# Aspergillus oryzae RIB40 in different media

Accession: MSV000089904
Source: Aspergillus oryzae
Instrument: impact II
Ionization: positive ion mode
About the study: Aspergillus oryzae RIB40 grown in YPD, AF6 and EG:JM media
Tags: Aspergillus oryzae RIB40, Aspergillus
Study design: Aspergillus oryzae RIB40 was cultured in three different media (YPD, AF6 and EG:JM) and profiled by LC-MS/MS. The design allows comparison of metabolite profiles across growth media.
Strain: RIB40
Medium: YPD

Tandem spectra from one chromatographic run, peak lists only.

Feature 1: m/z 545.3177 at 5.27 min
(133.0804 946)
(166.0818 174)
(175.0913 183)
(177.1075 999)
(178.1112 155)
(195.1182 441)
(199.0929 347)
(211.1044 240)
(213.1192 325)
(221.1339 319)
(229.1508 232)
(231.1665 164)
(239.1454 564)
(243.1198 462)
(265.1609 164)
(283.1724 454)
(287.1469 502)
(327.2002 379)
(331.1736 453)
(371.2269 356)
(375.2003 181)
(383.1558 310)
(419.2274 182)
(512.2593 170)
(531.3378 236)
(541.2635 342)
(542.2529 766)
(543.2501 474)

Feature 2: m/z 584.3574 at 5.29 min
(133.0804 766)
(155.0655 147)
(175.0919 191)
(177.1076 999)
(195.1186 467)
(199.0924 278)
(219.1193 156)
(221.1347 347)
(228.1243 180)
(239.1458 753)
(243.1197 522)
(250.1379 169)
(265.1623 145)
(272.1519 175)
(283.1733 658)
(287.1469 628)
(294.1650 151)
(316.1789 121)
(327.2003 496)
(331.1740 467)
(371.2271 492)
(375.2007 356)
(415.2540 361)
(419.2277 215)
(459.2809 197)
(463.2548 151)
(567.3320 341)
(567.8334 208)

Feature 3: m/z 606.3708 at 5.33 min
(133.0804 809)
(155.0652 135)
(175.0918 204)
(177.1076 999)
(195.1187 426)
(199.0923 246)
(219.1194 181)
(221.1348 353)
(228.1248 132)
(239.1457 734)
(243.1197 454)
(250.1380 173)
(265.1622 169)
(272.1522 174)
(283.1731 650)
(287.1468 579)
(294.1655 144)
(316.1792 119)
(327.2001 519)
(331.1740 469)
(371.2272 452)
(375.2011 356)
(415.2539 389)
(419.2279 225)
(459.2812 235)
(463.2543 151)
(589.3451 349)
(589.8468 206)

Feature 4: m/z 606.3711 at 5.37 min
(133.0804 864)
(155.0656 131)
(175.0919 197)
(177.1076 999)
(195.1181 380)
(199.0924 238)
(219.1190 170)
(221.1344 375)
(228.1244 92)
(239.1460 612)
(243.1201 393)
(265.1626 148)
(283.1734 599)
(287.1471 470)
(327.2003 505)
(331.1741 436)
(371.2275 400)
(375.2009 309)
(415.2542 278)
(419.2275 230)
(459.2815 229)
(463.2545 129)
(503.3074 107)
(507.2814 100)
(589.3441 189)
(589.8464 117)
(603.3069 106)
(604.2975 91)

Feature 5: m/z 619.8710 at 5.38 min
(133.0804 740)
(175.0921 208)
(177.1076 999)
(195.1183 420)
(199.0921 193)
(219.1192 199)
(221.1345 358)
(239.1457 561)
(243.1198 353)
(265.1621 126)
(269.1362 116)
(272.1515 110)
(283.1732 617)
(287.1465 495)
(327.2001 469)
(331.1737 352)
(371.2267 399)
(375.2007 290)
(415.2536 415)
(419.2271 235)
(459.2798 253)
(463.2542 140)
(503.3069 128)
(507.2808 116)
(616.2927 128)
(616.3282 117)
(617.2910 241)
(618.3114 167)

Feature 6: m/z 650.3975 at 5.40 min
(133.0804 734)
(175.0918 170)
(177.1074 999)
(195.1185 325)
(199.0922 188)
(219.1189 160)
(221.1346 366)
(228.1242 120)
(239.1457 571)
(243.1196 377)
(250.1380 154)
(265.1623 173)
(272.1527 123)
(283.1730 631)
(287.1468 422)
(294.1652 120)
(309.1893 114)
(327.2001 509)
(331.1737 393)
(371.2270 385)
(375.2010 316)
(415.2541 317)
(419.2282 239)
(459.2807 247)
(463.2548 155)
(503.3073 150)
(633.3707 199)
(633.8734 141)

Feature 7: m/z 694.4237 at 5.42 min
(133.0804 684)
(155.0654 109)
(175.0915 156)
(177.1075 999)
(195.1185 194)
(199.0927 171)
(219.1194 135)
(221.1346 370)
(239.1458 417)
(243.1196 255)
(250.1383 115)
(265.1624 191)
(272.1526 100)
(283.1731 583)
(287.1467 369)
(309.1885 116)
(327.2000 523)
(331.1739 306)
(371.2268 406)
(375.2009 322)
(415.2536 301)
(419.2274 245)
(459.2809 236)
(463.2548 169)
(503.3078 114)
(507.2817 128)
(677.3980 151)
(677.9002 96)

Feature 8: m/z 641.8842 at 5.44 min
(133.0804 867)
(175.0913 209)
(177.1078 999)
(195.1187 232)
(199.0928 142)
(213.1207 145)
(221.1355 429)
(239.1461 406)
(243.1201 277)
(265.1616 159)
(283.1728 403)
(287.1466 254)
(311.3109 157)
(327.2006 424)
(329.3211 133)
(331.1731 409)
(371.2264 373)
(375.2010 346)
(415.2549 275)
(419.2276 206)
(459.2819 229)
(463.2566 168)
(503.3091 146)
(638.3018 205)
(639.2772 253)
(639.3068 425)
(639.6309 379)
(640.2977 300)

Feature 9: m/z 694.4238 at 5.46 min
(133.0805 721)
(175.0920 170)
(177.1076 999)
(195.1187 216)
(199.0924 202)
(219.1191 165)
(221.1347 389)
(239.1459 473)
(243.1197 285)
(250.1383 144)
(265.1623 214)
(272.1530 133)
(283.1733 530)
(287.1471 365)
(294.1660 136)
(309.1890 125)
(327.2004 490)
(331.1739 336)
(371.2274 390)
(375.2011 319)
(415.2547 278)
(419.2280 268)
(459.2813 244)
(463.2549 149)
(503.3083 157)
(507.2820 114)
(677.3984 171)
(677.9000 119)

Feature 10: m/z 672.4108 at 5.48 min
(133.0805 923)
(155.0657 107)
(175.0921 150)
(177.1077 999)
(195.1183 274)
(199.0926 191)
(219.1190 197)
(221.1349 391)
(239.1461 492)
(243.1202 297)
(250.1383 102)
(265.1618 191)
(272.1531 101)
(283.1732 613)
(287.1469 381)
(309.1881 95)
(327.2005 521)
(331.1740 361)
(371.2271 482)
(375.2011 282)
(415.2541 310)
(419.2278 311)
(459.2806 301)
(463.2540 190)
(503.3077 185)
(507.2812 110)
(655.3848 137)
(655.8854 95)

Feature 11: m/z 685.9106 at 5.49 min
(133.0805 844)
(175.0916 163)
(177.1073 999)
(195.1182 236)
(199.0916 220)
(213.1188 172)
(219.1185 226)
(221.1350 467)
(239.1454 401)
(243.1196 376)
(265.1619 151)
(283.1731 557)
(287.1465 338)
(327.2006 590)
(331.1741 357)
(371.2268 559)
(375.2004 340)
(415.2539 328)
(419.2278 210)
(459.2802 269)
(463.2548 211)
(503.3077 199)
(682.3118 194)
(682.3457 142)
(683.2919 233)
(683.3243 251)
(684.2831 173)
(684.3267 272)

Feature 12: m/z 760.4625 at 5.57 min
(133.0804 712)
(175.0918 153)
(177.1074 999)
(195.1185 146)
(199.0929 102)
(219.1191 146)
(221.1346 350)
(239.1457 303)
(243.1194 181)
(265.1615 172)
(269.1357 94)
(272.1527 93)
(283.1729 322)
(287.1470 270)
(294.1649 101)
(309.1888 131)
(327.2000 352)
(331.1740 215)
(344.2265 90)
(371.2268 381)
(375.2004 235)
(415.2541 273)
(419.2283 205)
(459.2804 178)
(463.2546 150)
(503.3069 146)
(507.2827 103)
(547.3326 106)

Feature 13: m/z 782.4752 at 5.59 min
(133.0806 771)
(155.0652 109)
(175.0911 123)
(177.1075 999)
(178.1113 102)
(195.1185 150)
(199.0921 149)
(219.1192 188)
(221.1347 474)
(239.1458 380)
(243.1200 242)
(265.1617 193)
(283.1735 357)
(287.1467 241)
(309.1884 115)
(327.2003 478)
(331.1731 317)
(353.2157 106)
(371.2268 335)
(375.2008 318)
(415.2540 323)
(419.2281 215)
(459.2816 214)
(463.2545 232)
(503.3071 111)
(507.2812 121)
(547.3343 134)
(765.4503 142)

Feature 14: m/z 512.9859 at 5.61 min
(133.0806 480)
(177.1073 817)
(195.1184 208)
(213.1199 200)
(221.1347 257)
(239.1454 417)
(254.1376 161)
(282.1317 590)
(283.1725 263)
(287.1463 196)
(324.1893 184)
(327.1996 344)
(331.1748 169)
(371.2263 290)
(415.2542 314)
(459.2817 384)
(468.2152 249)
(495.9621 183)
(496.2924 165)
(497.2502 208)
(498.2263 154)
(501.9735 158)
(503.3062 269)
(509.2380 265)
(509.2987 673)
(510.2306 708)
(510.2971 565)
(511.2553 999)

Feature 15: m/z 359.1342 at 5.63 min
(120.0759 31)
(140.0651 84)
(156.0608 49)
(168.0606 246)
(182.0766 68)
(184.0378 34)
(194.1135 38)
(197.0548 91)
(198.0620 999)
(198.1088 35)
(199.0648 135)
(212.1244 138)
(214.0575 805)
(214.1401 33)
(215.0601 101)
(232.0688 216)
(233.0708 49)
(241.0683 144)
(242.0532 178)
(260.0641 84)
(267.1228 55)
(295.1143 130)
(296.1242 74)
(298.0680 41)
(313.1268 102)
(341.1232 546)
(342.1266 111)

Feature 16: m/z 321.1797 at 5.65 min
(120.0760 232)
(134.0917 130)
(144.0757 325)
(161.0659 128)
(162.0864 933)
(163.0903 154)
(163.1170 131)
(164.0661 160)
(174.1082 284)
(174.1226 575)
(180.9397 409)
(182.0924 190)
(196.9350 371)
(198.9501 759)
(208.1081 153)
(209.1238 141)
(214.9451 175)
(216.9616 352)
(220.1290 483)
(228.0970 153)
(232.1082 221)
(232.9569 120)
(258.1249 999)
(272.1044 407)
(277.1891 156)
(290.1149 443)
(291.1208 177)
(302.1147 145)

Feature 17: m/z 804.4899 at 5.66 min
(133.0807 683)
(175.0919 158)
(177.1078 999)
(195.1186 230)
(199.0937 134)
(213.1187 235)
(221.1347 291)
(229.1520 190)
(239.1464 203)
(243.1180 136)
(265.1636 157)
(283.1737 379)
(287.1472 191)
(309.1887 216)
(327.1993 448)
(331.1740 223)
(371.2227 345)
(375.1982 225)
(415.2541 366)
(459.2803 153)
(463.2551 182)
(507.2809 135)
(787.3165 128)
(790.3691 126)
(800.3810 227)
(801.3444 282)
(801.3914 356)
(802.3395 482)

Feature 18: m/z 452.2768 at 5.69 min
(162.0863 67)
(175.1182 27)
(176.1024 102)
(180.0974 127)
(194.1134 160)
(208.0925 41)
(221.1251 38)
(222.1092 38)
(231.1821 26)
(239.1366 39)
(245.1980 26)
(261.1208 25)
(275.1740 82)
(289.1888 76)
(293.1846 34)
(307.2011 40)
(320.1951 140)
(338.2046 31)
(339.1909 60)
(353.2059 71)
(406.2710 44)
(424.2097 40)
(434.2646 97)
(435.2682 30)
(449.2276 37)
(450.2245 25)
(450.2607 29)
(452.2762 999)

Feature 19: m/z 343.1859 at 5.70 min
(154.0812 306)
(166.0810 132)
(180.0972 108)
(182.0769 299)
(183.0539 174)
(184.0724 128)
(184.0918 158)
(195.0509 144)
(197.1245 129)
(198.1081 271)
(209.0671 117)
(209.1042 99)
(210.1240 198)
(225.0973 119)
(235.0837 92)
(237.0993 118)
(251.0787 430)
(263.0792 136)
(265.0949 999)
(266.0984 163)
(281.0897 322)
(283.1048 253)
(291.0759 112)
(293.0898 671)
(294.0935 166)
(309.0851 696)
(310.0888 123)
(311.1013 107)

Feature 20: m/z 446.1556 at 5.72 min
(192.0977 184)
(194.1134 327)
(213.1186 168)
(219.1094 215)
(221.1243 195)
(237.0840 199)
(249.1211 168)
(251.1350 219)
(255.1328 201)
(263.1378 166)
(269.1131 179)
(281.0932 176)
(283.1269 186)
(284.1307 175)
(285.1420 223)
(287.1379 207)
(291.0746 220)
(291.1325 179)
(297.1406 177)
(309.0849 999)
(310.0891 188)
(327.0972 245)
(336.1902 169)
(353.1727 175)
(357.1152 173)
(385.1746 166)
(444.2147 177)
(444.2503 185)

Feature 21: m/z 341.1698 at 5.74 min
(125.0418 47)
(126.0491 62)
(136.0698 41)
(138.0495 63)
(139.0570 49)
(140.0654 140)
(154.0813 231)
(164.0658 157)
(166.0450 97)
(166.0815 302)
(167.0845 40)
(180.0973 39)
(182.0768 999)
(183.0798 94)
(184.0925 66)
(194.1139 60)
(209.0891 42)
(210.0722 44)
(223.1405 59)
(251.0782 40)
(251.1359 64)
(265.0956 66)
(283.1050 59)
(293.0911 69)
(295.1646 57)
(297.1435 40)
(309.0858 49)
(339.1703 39)

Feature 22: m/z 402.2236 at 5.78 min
(144.0969 107)
(153.0968 102)
(155.1129 81)
(158.0763 71)
(167.1129 243)
(169.1292 148)
(194.1134 843)
(195.1138 105)
(197.1242 653)
(198.1273 71)
(199.1031 272)
(201.1190 139)
(210.0881 63)
(211.1401 148)
(213.1195 248)
(216.1207 66)
(222.1087 85)
(228.1012 92)
(240.1208 81)
(241.0928 70)
(243.1310 999)
(244.1339 146)
(246.1311 74)
(255.1672 81)
(257.1478 213)
(274.1046 67)
(295.1401 72)
(312.1890 84)

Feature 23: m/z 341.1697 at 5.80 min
(126.0492 56)
(138.0495 87)
(140.0653 132)
(146.0908 51)
(152.1017 57)
(154.0813 180)
(164.0659 187)
(164.1023 382)
(165.1042 51)
(166.0451 131)
(166.0813 258)
(178.1186 101)
(180.0977 164)
(182.0770 999)
(182.1144 67)
(183.0537 54)
(183.0804 148)
(184.0922 77)
(188.0659 65)
(192.0611 59)
(194.1131 77)
(196.1281 74)
(207.0859 49)
(223.1400 68)
(225.0974 75)
(251.0789 59)
(251.1345 137)
(339.1696 152)

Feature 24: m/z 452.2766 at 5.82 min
(148.1066 82)
(166.1175 82)
(176.1021 367)
(180.0974 153)
(194.1133 999)
(195.1163 109)
(208.0932 75)
(221.1240 85)
(222.1098 163)
(231.0570 103)
(245.1985 136)
(264.1210 165)
(275.1744 154)
(279.1314 92)
(289.1893 392)
(293.1483 87)
(293.1838 97)
(297.1446 85)
(307.1636 73)
(307.2009 199)
(390.2738 103)
(406.2700 108)
(424.2800 93)
(434.2654 395)
(435.2706 85)
(450.2063 71)
(450.2271 78)
(452.2759 227)

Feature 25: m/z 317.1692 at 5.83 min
(114.0490 260)
(120.0747 142)
(124.1068 155)
(132.0965 389)
(141.1334 141)
(142.0449 884)
(142.0818 175)
(152.1026 143)
(158.0764 319)
(158.1123 265)
(167.1134 999)
(168.1165 227)
(169.1302 198)
(170.1131 474)
(171.0879 130)
(172.0918 403)
(183.1444 685)
(187.0833 183)
(195.1089 124)
(199.1411 138)
(211.1404 679)
(212.1031 131)
(213.1208 286)
(216.1181 204)
(227.1143 126)
(227.1357 536)
(232.1089 158)
(257.1489 297)

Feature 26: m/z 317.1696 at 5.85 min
(114.0494 460)
(132.0964 732)
(142.0444 999)
(142.0812 377)
(146.0909 272)
(152.0658 318)
(158.0760 666)
(158.1124 225)
(162.0869 220)
(167.1134 753)
(169.1294 551)
(170.1128 680)
(172.0917 641)
(173.0547 265)
(183.1455 829)
(186.0888 295)
(188.1018 193)
(199.1407 233)
(202.1396 302)
(211.1399 997)
(212.1420 240)
(213.1186 413)
(216.1202 259)
(227.1362 595)
(228.1020 270)
(257.1494 297)
(273.1205 186)
(314.1885 227)

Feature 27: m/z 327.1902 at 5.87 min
(114.0493 317)
(138.0500 89)
(138.0865 134)
(144.0755 91)
(150.0488 99)
(151.0806 87)
(152.1021 158)
(154.1173 162)
(166.0808 252)
(168.0980 150)
(170.1125 117)
(172.1089 87)
(176.1033 110)
(179.0768 609)
(180.0973 93)
(182.0900 157)
(182.1130 999)
(183.1156 128)
(194.0929 190)
(194.1122 141)
(236.0758 179)
(237.0977 133)
(238.1406 172)
(251.0788 89)
(265.0947 398)
(293.0912 123)
(299.1367 172)
(301.1673 92)

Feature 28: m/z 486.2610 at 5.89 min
(154.1176 51)
(171.1448 76)
(180.0972 48)
(194.1135 150)
(217.1292 44)
(228.0990 135)
(234.0722 58)
(234.1199 53)
(256.0945 53)
(277.1890 44)
(291.1688 56)
(303.1794 65)
(320.1953 157)
(323.1716 50)
(331.1756 999)
(332.1786 145)
(338.2057 81)
(339.1929 50)
(357.1655 45)
(359.1704 237)
(373.1757 83)
(377.1806 121)
(445.2605 55)
(447.2129 66)
(468.2494 65)
(483.2172 45)
(484.2421 68)
(486.2612 712)

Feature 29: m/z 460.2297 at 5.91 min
(140.0653 311)
(155.1127 60)
(166.0451 76)
(184.0564 75)
(201.1192 72)
(202.0669 81)
(211.1037 75)
(225.1197 108)
(227.1356 71)
(237.1205 357)
(238.1228 61)
(251.1368 135)
(253.1154 318)
(255.1314 400)
(256.1340 85)
(257.1106 149)
(265.1162 72)
(269.1471 105)
(271.1269 219)
(279.1324 82)
(283.1266 297)
(297.1430 384)
(301.1377 999)
(302.1409 171)
(315.1541 99)
(331.0914 67)
(350.2061 260)
(396.2129 101)

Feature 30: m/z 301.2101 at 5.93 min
(124.0705 188)
(130.0590 107)
(132.0396 106)
(132.0965 173)
(140.0654 139)
(140.1377 224)
(142.0804 121)
(142.1183 227)
(148.1067 177)
(156.1330 614)
(157.0553 101)
(157.0717 139)
(158.0553 215)
(164.0522 116)
(168.0787 140)
(170.1141 98)
(175.0804 122)
(183.1468 155)
(184.1295 208)
(185.0671 195)
(186.1453 377)
(194.9355 149)
(231.1026 245)
(232.1092 999)
(237.1583 107)
(252.0824 117)
(258.1263 300)
(259.1320 123)

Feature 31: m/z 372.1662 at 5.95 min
(132.0957 87)
(154.0812 142)
(159.1079 418)
(164.0661 127)
(166.0817 206)
(168.0972 158)
(178.1181 87)
(180.0977 154)
(182.0770 456)
(183.0594 93)
(183.0801 81)
(184.0922 86)
(185.0771 172)
(188.1601 103)
(194.1140 156)
(196.0924 252)
(208.8982 93)
(213.0736 999)
(214.0773 132)
(214.1044 172)
(226.9091 106)
(236.9048 132)
(241.0696 134)
(296.1500 89)
(299.1732 102)
(308.1493 159)
(326.1606 215)
(345.1798 90)

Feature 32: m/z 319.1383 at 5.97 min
(132.0494 45)
(145.0458 32)
(148.1069 35)
(160.0457 999)
(161.0480 79)
(162.0602 50)
(164.1018 39)
(174.0608 44)
(176.1018 48)
(178.0566 576)
(179.0572 49)
(182.0915 49)
(187.0580 109)
(188.0415 665)
(189.0453 74)
(205.0683 695)
(206.0522 317)
(206.0708 56)
(213.1073 73)
(217.0688 54)
(217.0931 31)
(231.1092 49)
(237.1101 77)
(255.1211 205)
(256.1248 49)
(272.1291 42)
(273.1323 160)
(274.1348 55)

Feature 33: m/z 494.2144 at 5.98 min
(140.0654 375)
(166.0823 290)
(222.1419 544)
(228.0981 381)
(237.1201 380)
(242.0786 235)
(253.1163 302)
(255.1310 583)
(263.1367 276)
(281.1487 242)
(283.1276 243)
(287.1016 481)
(291.0741 354)
(291.1316 250)
(297.1432 579)
(301.1382 999)
(302.1409 287)
(303.1340 243)
(305.1111 261)
(320.1487 283)
(331.1300 462)
(333.1104 664)
(334.1715 324)
(335.1237 237)
(335.1578 286)
(384.1911 315)
(492.2366 311)
(492.2697 249)

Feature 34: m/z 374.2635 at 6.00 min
(168.0976 33)
(184.0930 59)
(196.0927 78)
(197.0544 144)
(198.0620 999)
(198.1239 48)
(199.0654 136)
(214.0573 999)
(214.1032 44)
(215.0604 135)
(215.1144 90)
(232.0684 306)
(233.0710 31)
(241.0686 139)
(242.0529 273)
(243.0581 82)
(260.0638 111)
(298.0682 31)
(309.1328 112)
(310.1398 62)
(312.0833 41)
(326.0996 31)
(327.1442 166)
(328.1476 42)
(355.1394 599)
(356.1424 119)

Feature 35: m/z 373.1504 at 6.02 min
(168.0969 38)
(188.0663 39)
(196.0927 120)
(197.0543 132)
(198.0621 999)
(199.0655 105)
(210.1244 37)
(214.0574 918)
(214.1032 53)
(215.0609 113)
(226.0582 36)
(232.0683 278)
(233.0724 32)
(241.0691 120)
(242.0529 233)
(243.0585 62)
(260.0642 110)
(268.0933 31)
(309.1328 80)
(310.1403 49)
(312.0835 82)
(327.1434 132)
(355.1396 569)
(356.1429 120)

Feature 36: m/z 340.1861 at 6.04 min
(138.1221 932)
(148.1067 127)
(154.1174 133)
(164.0651 176)
(164.1019 153)
(165.1337 832)
(168.1327 136)
(172.1289 123)
(176.1025 160)
(179.1128 140)
(180.0976 342)
(182.0924 476)
(194.1133 252)
(195.0878 375)
(196.1288 117)
(207.0883 999)
(208.0923 222)
(210.0881 696)
(211.0921 144)
(221.1024 144)
(224.0906 160)
(237.0996 135)
(237.1367 132)
(252.0872 351)
(265.1307 142)
(311.1371 204)
(313.1738 960)
(314.1797 138)

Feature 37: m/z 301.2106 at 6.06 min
(130.0601 300)
(132.0391 433)
(138.0862 72)
(140.1385 590)
(145.0706 74)
(154.1540 473)
(156.1337 102)
(157.0710 455)
(158.0555 628)
(164.0532 151)
(172.1071 124)
(173.0665 112)
(174.0497 172)
(175.0840 88)
(184.1288 72)
(186.1243 97)
(186.1448 999)
(187.1486 116)
(198.1229 117)
(200.1609 562)
(201.1647 79)
(202.0464 118)
(205.0711 71)
(205.0935 79)
(219.0725 308)
(226.1197 89)
(243.1457 79)
(260.1236 72)

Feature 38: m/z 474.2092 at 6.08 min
(134.0392 102)
(140.0659 281)
(198.1449 441)
(203.0629 246)
(204.0991 90)
(206.1501 218)
(225.1198 132)
(241.1519 143)
(249.0691 432)
(251.1365 488)
(253.1155 418)
(254.1171 86)
(269.1476 444)
(271.1270 328)
(279.1317 174)
(283.1049 89)
(296.1567 101)
(297.1428 859)
(298.1469 102)
(314.1215 86)
(315.1538 999)
(316.1575 198)
(327.1445 150)
(328.1505 99)
(364.2234 191)
(381.2021 333)
(382.2046 101)
(410.2306 87)

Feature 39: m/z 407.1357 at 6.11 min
(164.0666 264)
(166.0816 551)
(179.0769 999)
(186.0854 250)
(194.1128 471)
(195.0875 586)
(202.0820 331)
(212.1249 381)
(212.1602 253)
(213.1188 400)
(228.0972 561)
(233.1259 317)
(242.0805 277)
(246.1097 277)
(251.1349 253)
(257.1265 293)
(261.1213 381)
(263.1362 466)
(279.1310 306)
(316.1528 934)
(317.1575 275)
(341.1864 320)
(343.1179 379)
(362.2223 318)
(373.2126 308)
(393.2164 408)
(405.1801 417)
(405.2111 307)

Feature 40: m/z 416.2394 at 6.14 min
(158.1134 73)
(167.1133 188)
(169.1288 49)
(172.0917 71)
(183.1448 97)
(194.1129 42)
(208.1296 39)
(211.1402 496)
(212.1440 30)
(213.1193 360)
(214.1224 39)
(239.1359 56)
(241.1514 31)
(255.1471 49)
(257.0924 32)
(257.1470 999)
(258.1496 113)
(269.1820 38)
(270.0747 38)
(271.1629 38)
(283.1419 73)
(326.2061 62)
(329.1489 74)

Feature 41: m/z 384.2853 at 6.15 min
(169.1286 85)
(174.1439 55)
(176.1022 70)
(183.1086 182)
(183.1447 224)
(190.0822 999)
(190.1168 81)
(190.1550 457)
(191.0850 135)
(191.1580 106)
(195.0505 57)
(197.1248 262)
(207.1449 76)
(208.0926 185)
(210.1238 60)
(221.1261 115)
(226.1029 75)
(229.1145 133)
(239.0797 68)
(243.1313 380)
(253.1523 274)
(276.1807 73)
(279.1310 148)
(308.1996 238)
(309.2025 64)
(336.1948 100)
(381.1803 208)
(382.1858 62)

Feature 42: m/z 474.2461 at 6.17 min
(158.0755 237)
(166.0816 209)
(182.0770 204)
(198.1452 313)
(203.0615 225)
(216.0831 285)
(228.0988 220)
(243.1300 244)
(249.0688 548)
(251.1358 620)
(253.1162 354)
(254.1520 597)
(262.1028 195)
(269.1477 408)
(271.1274 534)
(278.1520 191)
(281.1495 208)
(282.1465 264)
(297.1423 736)
(309.0873 210)
(313.1544 277)
(314.1009 227)
(315.1547 999)
(316.1544 294)
(319.1642 244)
(347.1943 225)
(439.1866 460)
(471.2092 239)

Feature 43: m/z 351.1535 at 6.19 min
(120.0756 434)
(132.0745 202)
(142.0443 363)
(166.0820 435)
(177.0604 289)
(178.1180 242)
(179.0771 185)
(191.1130 294)
(194.1131 248)
(201.0623 302)
(201.0999 345)
(210.0749 647)
(219.0735 215)
(224.0784 656)
(227.1971 212)
(237.0830 186)
(237.1202 205)
(248.1269 384)
(249.1349 349)
(252.1096 204)
(261.1226 183)
(277.1312 999)
(278.1345 215)
(291.1319 407)
(293.1497 291)
(294.1562 297)
(349.1895 208)
(351.1548 224)

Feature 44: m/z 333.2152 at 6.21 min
(120.0754 56)
(132.0751 57)
(140.1384 34)
(174.1229 72)
(188.1392 841)
(189.1422 113)
(220.1294 91)
(234.1455 999)
(235.1490 178)

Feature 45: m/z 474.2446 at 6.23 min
(140.0650 196)
(158.1136 66)
(169.1292 78)
(184.0551 73)
(196.0922 71)
(213.1194 73)
(215.1349 81)
(225.1200 135)
(241.1523 86)
(251.1362 377)
(253.1162 274)
(257.1465 182)
(258.1486 60)
(269.1474 515)
(270.1487 61)
(271.1261 312)
(272.1278 71)
(279.1320 106)
(281.1122 82)
(296.1582 93)
(297.1427 589)
(299.1218 71)
(315.1533 999)
(316.1566 198)
(328.1534 83)
(364.2224 179)
(387.1540 109)
(410.2296 114)

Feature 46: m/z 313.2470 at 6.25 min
(136.1063 32)
(138.0849 37)
(152.0645 44)
(154.0804 52)
(154.1193 43)
(154.1544 501)
(155.1577 44)
(168.0965 43)
(170.0909 39)
(196.0717 34)
(200.1604 999)
(201.1647 106)
(224.1035 32)
(235.0790 31)

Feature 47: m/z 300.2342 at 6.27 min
(138.0495 92)
(138.0850 74)
(140.1379 565)
(141.1409 56)
(152.1027 44)
(154.1542 844)
(155.1574 93)
(186.1448 999)
(187.1482 101)
(200.1608 918)
(201.1638 129)
(204.9342 31)
(245.1256 64)

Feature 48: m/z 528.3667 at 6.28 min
(154.1185 541)
(171.1448 999)
(172.1283 173)
(172.1484 259)
(194.1132 218)
(197.1251 215)
(202.2112 215)
(209.1256 196)
(241.1160 181)
(261.1223 207)
(277.1158 204)
(279.1306 215)
(286.1261 225)
(287.1371 267)
(291.1329 171)
(305.2212 256)
(307.1617 225)
(313.1498 178)
(323.2314 484)
(325.1157 182)
(341.2424 579)
(343.1320 175)
(355.1288 194)
(495.2340 291)
(512.2764 188)
(525.2781 298)
(526.2570 296)
(526.2921 244)

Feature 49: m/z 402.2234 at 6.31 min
(144.0965 66)
(153.0970 126)
(154.1539 55)
(155.1129 48)
(167.1134 278)
(169.1284 149)
(183.1443 80)
(194.1136 63)
(195.1090 78)
(197.1245 632)
(198.0868 48)
(198.1280 55)
(199.1036 282)
(201.1194 104)
(211.1399 242)
(212.1253 50)
(213.1198 287)
(215.1357 68)
(222.1089 83)
(225.1193 78)
(240.1204 62)
(241.1530 49)
(243.1310 999)
(244.1340 116)
(255.1683 81)
(255.2031 47)
(257.1472 410)
(312.1902 71)

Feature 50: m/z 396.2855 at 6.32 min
(138.1223 573)
(139.1249 46)
(140.1384 35)
(154.1542 498)
(155.1573 52)
(167.1132 30)
(168.0973 39)
(191.0770 34)
(194.1127 33)
(208.0933 42)
(210.1081 30)
(221.1243 40)
(235.1408 42)
(240.1208 31)
(250.1409 116)
(251.2089 543)
(252.2130 84)
(253.2245 58)
(277.1306 34)
(279.2054 37)
(285.2174 35)
(295.1427 52)
(297.2161 70)
(299.2313 999)
(300.2340 175)
(309.1222 39)
(396.2848 255)

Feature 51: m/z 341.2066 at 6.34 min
(114.0498 138)
(126.0492 66)
(130.0604 34)
(140.1008 35)
(152.1025 47)
(154.1176 42)
(155.1023 80)
(178.1183 40)
(180.0983 70)
(182.1132 999)
(183.1155 109)
(186.1097 42)
(194.1128 52)
(194.9376 36)
(198.0508 112)
(200.1248 54)
(204.9316 44)
(209.1257 39)
(222.1062 38)
(225.0725 36)
(226.0820 133)
(227.0865 33)
(235.1384 32)
(238.0831 34)
(268.1224 33)
(295.1614 34)
(337.1979 34)
(338.2000 46)
